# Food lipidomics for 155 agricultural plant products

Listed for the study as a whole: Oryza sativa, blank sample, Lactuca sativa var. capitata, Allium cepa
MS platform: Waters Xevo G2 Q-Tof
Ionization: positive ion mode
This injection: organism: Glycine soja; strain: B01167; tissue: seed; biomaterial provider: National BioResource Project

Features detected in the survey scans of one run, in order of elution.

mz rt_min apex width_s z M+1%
260.148 1.83 1.0e3 5 - -
273.166 1.83 8.1e2 2 - -
171.152 1.83 7.6e2 3 - -
139.048 1.83 7.3e2 6 - -
183.136 1.83 7.2e2 5 - -
115.076 1.83 7.0e2 4 - -
281.243 1.83 6.6e2 3 - -
583.397 1.84 7.9e2 2 - -
215.129 1.84 6.8e2 10 - -
269.135 1.84 6.6e2 2 - -
187.131 1.84 5.6e2 8 - -
155.107 1.84 1.6e3 7 - -
321.241 1.84 7.7e2 2 - -
187.097 1.84 6.5e2 3 - -
157.087 1.84 1.6e3 3 - -
167.108 1.84 1.3e3 1 - -
255.157 1.84 1.3e3 2 - -
213.114 1.84 1.2e3 8 - -
526.423 1.84 9.7e2 3 - -
243.122 1.84 7.4e2 9 - -
262.166 1.84 7.3e2 12 - -
261.239 1.84 6.5e2 4 - -
155.110 1.85 8.6e2 5 - -
313.272 1.85 8.5e2 5 - -
229.142 1.85 1.3e3 6 - -
188.961 1.85 1.0e3 2 - -
213.149 1.85 7.0e2 6 - -
275.260 1.85 6.7e2 7 - -
318.187 1.85 6.4e2 2 - -
257.134 1.85 6.3e2 8 - -
211.100 1.85 6.2e2 10 - -
228.233 1.86 1.8e3 5 - -
487.293 1.86 1.5e3 4 - -
171.102 1.86 8.0e2 7 - -
195.102 1.86 7.2e2 7 - -
702.530 1.86 5.6e2 8 - -
113.061 1.87 7.0e2 14 - -
405.262 1.87 5.7e2 3 - -
407.257 1.88 1.6e3 4 - -
267.158 1.88 1.0e3 9 - -
139.114 1.88 9.4e2 5 - -
275.255 1.88 7.8e2 5 - -
283.262 1.88 7.1e2 13 - -
672.424 1.88 6.6e2 6 - -
115.080 1.88 5.8e2 14 - -
482.410 1.88 5.7e2 8 - -
171.147 1.89 9.2e2 7 - -
139.076 1.89 8.3e2 22 - -
245.140 1.89 8.1e2 4 - -
211.136 1.91 1.9e3 4 - -
269.249 1.91 1.3e3 6 - -
828.530 1.91 1.1e3 9 1 52
253.183 1.91 7.6e2 5 - -
300.287 1.91 6.3e2 3 - -
286.169 1.91 6.0e2 4 - -
312.296 1.92 6.8e2 9 - -
269.133 1.92 6.3e2 8 - -
243.127 1.92 6.3e2 9 - -
169.122 1.92 6.0e2 10 - -
239.087 1.92 9.6e2 4 - -
846.554 1.92 8.5e2 12 - -
101.058 1.92 6.9e2 4 - -
810.531 1.93 1.6e3 5 - -
215.130 1.93 9.4e2 4 - -
107.069 1.93 6.8e2 7 - -
195.123 1.93 5.9e2 9 - -
311.295 1.95 1.8e3 16 1 24
193.121 1.95 8.4e2 10 - -
424.357 1.95 5.6e2 8 - -
844.518 1.96 7.3e2 6 - -
195.139 1.96 6.8e2 6 - -
185.116 1.98 1.6e3 20 - -
205.088 1.98 1.5e3 6 - -
862.538 1.98 7.9e2 9 1 60
228.133 1.98 7.6e2 11 - -
239.128 1.98 7.2e2 6 - -
567.402 1.98 6.9e2 4 - -
526.435 1.98 6.7e2 9 - -
255.123 1.98 6.4e2 8 - -
185.086 1.98 5.8e2 7 - -
830.562 1.98 9.0e2 7 - -
137.098 1.98 6.7e2 14 - -
842.518 1.98 6.2e2 7 - -
318.190 2.00 8.2e2 9 - -
827.523 2.00 5.9e2 10 - -
201.112 2.01 1.4e3 13 - -
101.063 2.01 8.8e2 5 - -
231.158 2.01 5.9e2 5 - -
301.212 2.01 5.8e2 3 - -
279.231 2.01 5.7e2 2 - -
229.143 2.02 1.3e3 7 - -
141.090 2.02 8.9e2 4 - -
151.095 2.02 6.1e2 5 - -
261.222 2.03 2.0e3 4 - -
275.256 2.03 1.8e3 5 1 18
139.073 2.03 8.4e2 4 - -
243.208 2.03 6.1e2 5 - -
251.127 2.03 5.9e2 9 - -
826.527 2.04 1.0e3 7 - -
171.145 2.04 1.0e3 4 - -
